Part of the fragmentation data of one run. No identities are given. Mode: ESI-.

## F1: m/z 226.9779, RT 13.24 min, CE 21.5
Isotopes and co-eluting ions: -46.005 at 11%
220.052 7
196.840 6
112.984 85
79.112 6
69.009 65
69.005 100

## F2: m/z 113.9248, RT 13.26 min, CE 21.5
113.925 76
97.930 5
69.998 97
68.994 100
68.937 4
60.965 4
56.953 3

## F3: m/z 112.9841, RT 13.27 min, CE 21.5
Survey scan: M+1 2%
112.984 10
68.994 100

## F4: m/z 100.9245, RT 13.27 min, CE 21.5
101.023 2
100.932 100
100.924 43
99.924 40

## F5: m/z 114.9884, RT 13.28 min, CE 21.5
99.924 100
97.930 7
81.943 6
68.994 55

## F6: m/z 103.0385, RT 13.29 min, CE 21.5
103.039 5
99.893 3
69.013 100
59.049 6
57.033 21

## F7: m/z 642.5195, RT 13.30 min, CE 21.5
547.401 5
343.273 4
112.984 100
100.124 4
68.994 7
68.969 100
68.965 18
60.060 3

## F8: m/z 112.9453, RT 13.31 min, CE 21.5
68.994 100

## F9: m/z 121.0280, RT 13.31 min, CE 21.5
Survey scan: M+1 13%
121.028 100
113.987 4
110.335 4
104.692 3
97.270 4
97.265 11

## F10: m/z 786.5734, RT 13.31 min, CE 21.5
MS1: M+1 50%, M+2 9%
740.571 91
578.517 8
560.508 20
524.303 7
519.779 6
468.161 6
279.233 100
255.233 21
131.165 6
119.034 12
111.042 5
101.023 11
89.023 19
76.037 5
67.935 5
67.026 5
59.012 6

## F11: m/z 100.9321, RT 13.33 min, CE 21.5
100.932 100
70.898 9
57.089 2

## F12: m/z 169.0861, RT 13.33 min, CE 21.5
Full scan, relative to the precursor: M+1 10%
169.086 51
125.096 100
125.059 8
95.121 8
83.048 7
71.049 8

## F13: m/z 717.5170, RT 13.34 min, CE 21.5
717.518 98
671.464 42
632.677 5
622.666 6
600.928 5
481.234 5
454.286 9
453.280 5
415.226 7
409.235 7
391.225 28
282.242 29
281.240 68
280.236 100
279.233 61
258.240 5
257.239 16
256.236 30
255.233 29
254.779 5
140.010 6
78.957 4
70.964 8
70.961 27

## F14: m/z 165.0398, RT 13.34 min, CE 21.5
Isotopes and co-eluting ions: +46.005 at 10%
165.040 86
149.008 100
121.028 20

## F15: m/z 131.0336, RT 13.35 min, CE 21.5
131.033 36
113.925 100
99.924 44
89.110 19
87.044 90
86.911 22
86.089 19
85.064 33

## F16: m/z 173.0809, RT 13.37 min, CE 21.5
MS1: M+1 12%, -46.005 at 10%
173.081 100
115.920 15
111.080 82
78.964 7

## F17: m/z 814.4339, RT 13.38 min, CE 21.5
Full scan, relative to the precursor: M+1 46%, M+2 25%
814.434 100
796.422 13
754.391 31
666.284 5
616.769 5
516.187 5
441.397 5
352.030 4
279.232 6
253.975 4
196.894 8
141.959 8

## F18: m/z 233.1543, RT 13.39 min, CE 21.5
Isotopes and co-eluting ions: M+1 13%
233.154 100
188.941 2
159.065 1
83.049 2

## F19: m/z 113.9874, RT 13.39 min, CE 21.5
113.988 12
98.055 6
97.930 18
71.935 6
70.921 15
70.917 28
70.021 6
69.998 89
68.994 100

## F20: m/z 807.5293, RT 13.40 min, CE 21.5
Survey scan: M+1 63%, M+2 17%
807.530 100
355.204 3
163.202 2
145.132 3

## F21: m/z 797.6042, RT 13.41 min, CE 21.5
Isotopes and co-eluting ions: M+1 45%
737.583 100
466.291 4
288.292 73
241.217 20
81.956 5

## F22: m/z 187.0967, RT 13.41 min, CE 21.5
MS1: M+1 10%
187.097 100
159.893 16
158.892 9
143.898 10
142.897 6
125.096 51
95.887 3
76.942 4
70.943 10
70.939 8

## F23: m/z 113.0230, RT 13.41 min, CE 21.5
68.994 100

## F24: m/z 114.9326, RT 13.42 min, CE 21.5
114.933 100
99.924 54
89.923 7
68.994 32
57.908 5
54.919 6

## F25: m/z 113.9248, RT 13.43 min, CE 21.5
113.925 100
97.930 13
70.921 27
70.917 16
69.998 84
68.994 91
68.902 7

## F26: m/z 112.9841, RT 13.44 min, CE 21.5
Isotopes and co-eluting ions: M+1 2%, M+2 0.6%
112.984 9
68.994 100

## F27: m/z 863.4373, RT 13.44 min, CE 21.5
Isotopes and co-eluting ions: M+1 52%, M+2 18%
771.424 59
752.888 9
579.199 41
555.202 100
527.205 9
511.210 28
509.199 16
503.332 8
452.279 14
288.979 11
207.927 9
101.014 8

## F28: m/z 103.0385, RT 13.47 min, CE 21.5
103.039 36
100.924 19
86.892 15
59.049 29
57.033 100

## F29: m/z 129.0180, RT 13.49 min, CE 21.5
129.018 32
73.314 34
71.209 100
71.205 47
71.203 32
60.742 33

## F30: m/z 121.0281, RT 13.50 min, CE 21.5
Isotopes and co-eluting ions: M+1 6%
121.028 100
97.269 8
97.263 5
89.409 4
70.209 4
54.648 4

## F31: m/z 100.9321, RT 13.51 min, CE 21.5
100.932 100
92.705 2
90.689 2
88.283 2
70.816 2
70.812 15
56.877 2

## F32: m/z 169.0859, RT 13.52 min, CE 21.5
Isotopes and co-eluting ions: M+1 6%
169.086 34
125.096 100
71.049 7
54.917 7

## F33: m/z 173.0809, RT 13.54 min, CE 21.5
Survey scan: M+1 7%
173.081 100
141.859 6
111.080 56

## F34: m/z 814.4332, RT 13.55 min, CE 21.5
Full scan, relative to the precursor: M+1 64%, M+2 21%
814.433 100
796.427 14
771.388 3
754.388 31
712.495 5
671.462 4
598.135 3
540.184 5
430.368 3
391.231 4
346.207 3
279.233 6
255.232 4
219.247 7
197.982 3
196.894 6
141.959 10
97.011 3

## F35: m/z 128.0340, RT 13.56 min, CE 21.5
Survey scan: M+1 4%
128.034 100
85.028 7
53.957 6
52.954 6
51.922 6

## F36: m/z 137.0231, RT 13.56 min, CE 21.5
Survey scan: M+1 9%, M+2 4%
137.023 100
93.044 21
93.033 97

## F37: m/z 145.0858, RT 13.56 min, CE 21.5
145.086 9
116.927 5
116.919 8
115.919 100
101.932 3
101.059 22
100.932 30
99.924 4
99.080 5
83.049 28

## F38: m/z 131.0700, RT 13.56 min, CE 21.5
131.070 28
113.925 25
113.023 8
99.924 11
96.974 7
87.044 100
85.064 12
69.033 10
61.927 6

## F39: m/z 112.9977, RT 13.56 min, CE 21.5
68.994 100

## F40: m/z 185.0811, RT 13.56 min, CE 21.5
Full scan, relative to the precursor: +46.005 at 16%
185.081 50
156.894 30
141.091 100
140.899 25
123.081 9

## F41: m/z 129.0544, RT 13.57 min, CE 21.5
101.022 27
90.925 16
85.028 40
70.881 100
65.993 16
59.042 15

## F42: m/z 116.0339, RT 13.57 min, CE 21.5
116.034 6
100.924 5
99.924 100
98.023 7
73.028 17
71.095 19

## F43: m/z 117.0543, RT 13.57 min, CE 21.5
117.054 4
100.924 16
99.924 100
99.007 5
73.028 40
71.049 6

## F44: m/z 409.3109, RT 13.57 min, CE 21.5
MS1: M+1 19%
409.311 100
307.899 15
246.895 14
90.950 13

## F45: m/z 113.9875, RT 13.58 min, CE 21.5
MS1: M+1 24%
113.988 13
97.930 15
69.998 91
68.994 100
50.047 7

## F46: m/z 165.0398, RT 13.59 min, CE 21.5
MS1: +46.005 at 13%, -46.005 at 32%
165.040 67
149.008 100
121.028 35
88.077 6
53.015 6

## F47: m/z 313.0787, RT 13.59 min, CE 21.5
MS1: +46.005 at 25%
297.047 10
91.021 100
83.867 7
75.007 47

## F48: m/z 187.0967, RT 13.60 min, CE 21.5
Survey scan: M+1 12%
187.097 100
159.893 5
158.892 3
143.897 3
142.896 2
140.938 2
125.096 48
78.002 2

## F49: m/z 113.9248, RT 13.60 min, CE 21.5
113.925 97
107.889 6
97.930 13
96.096 7
70.921 20
70.916 19
69.998 100
68.994 93

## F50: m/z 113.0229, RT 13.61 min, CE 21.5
68.994 100

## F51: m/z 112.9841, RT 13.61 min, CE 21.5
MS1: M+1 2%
112.984 10
68.994 100

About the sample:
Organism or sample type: Solanum lycopersicum
Acquired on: Thermo Q Exactive Plus Orbitrap
This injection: material: roots; method: C30 reversed phase, negative mode; strain: Moneymaker; treatment: control (no waterlogging); extract: isopropanol/chloroform/methanol lipid extraction; chromatography: Reversed phase; Thermo Accucore C30 (150 x 2.1mm,2.6um)
Project: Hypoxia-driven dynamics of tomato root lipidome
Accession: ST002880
